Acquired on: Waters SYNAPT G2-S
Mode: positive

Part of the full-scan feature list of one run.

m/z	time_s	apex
277.918	79	2.1e2
152.922	79	2.1e2
114.961	79	1.7e2
140.068	83	2.1e3
149.019	83	1.4e3
157.966	83	1.2e3
175.976	83	1.2e3
217.987	83	1.0e3
253.952	83	9.0e2
194.937	83	8.1e2
113.977	83	6.8e2
189.006	83	6.5e2
191.916	83	3.5e2
197.900	83	3.4e2
197.961	83	3.4e2
100.932	83	2.6e2
140.961	83	2.0e2
270.915	83	1.8e2
110.961	83	1.6e2
158.003	83	1.5e2
218.138	87	2.1e3
192.948	87	1.6e3
175.047	87	9.1e2
136.039	87	8.0e2
235.943	87	6.0e2
222.958	87	4.8e2
124.991	87	4.6e2
266.915	87	4.6e2
138.964	87	4.4e2
247.894	87	4.2e2
203.971	87	4.1e2
133.912	87	3.4e2
134.941	87	3.1e2
231.888	87	3.0e2
185.928	87	2.8e2
189.944	87	2.7e2
149.927	87	2.4e2
172.862	87	2.2e2
185.883	87	2.1e2
153.066	91	1.5e3
247.883	91	7.7e2
152.057	91	7.0e2
124.955	91	5.8e2
307.860	91	5.7e2
143.002	91	5.0e2
166.959	91	3.6e2
116.975	91	3.3e2
102.954	91	3.3e2
178.910	91	3.1e2
170.978	91	2.6e2
187.124	91	2.2e2
275.890	91	2.0e2
309.937	94	8.6e2
243.133	94	7.5e2
227.883	94	5.9e2
223.907	94	5.8e2
214.917	94	5.0e2
325.859	94	3.8e2
241.884	94	3.5e2
159.065	94	3.4e2
193.943	94	2.3e2
140.964	94	2.3e2
215.889	94	2.0e2
151.922	99	3.0e3
167.917	99	2.5e3
268.103	99	1.9e3
136.062	99	1.8e3
181.932	99	1.5e3
179.917	99	1.1e3
286.920	99	9.9e2
150.914	99	6.9e2
193.916	99	5.6e2
213.922	99	5.2e2
287.918	99	4.0e2
250.952	99	3.8e2
251.907	99	2.8e2
263.903	99	2.6e2
209.928	102	1.9e3
290.856	102	8.0e2
222.961	102	6.1e2
237.935	102	5.6e2
210.933	102	4.9e2
193.132	102	4.1e2
273.888	102	3.2e2
182.931	102	3.0e2
275.569	102	3.0e2
177.902	102	2.8e2
242.892	102	2.7e2
143.073	107	2.9e3
159.091	107	2.6e3
174.052	107	2.3e3
132.080	107	2.1e3
142.065	107	2.0e3
205.097	107	1.9e3
194.117	107	1.3e3
117.058	107	1.2e3
115.054	107	9.9e2
249.061	107	9.8e2
149.906	107	5.7e2
117.070	107	4.6e2
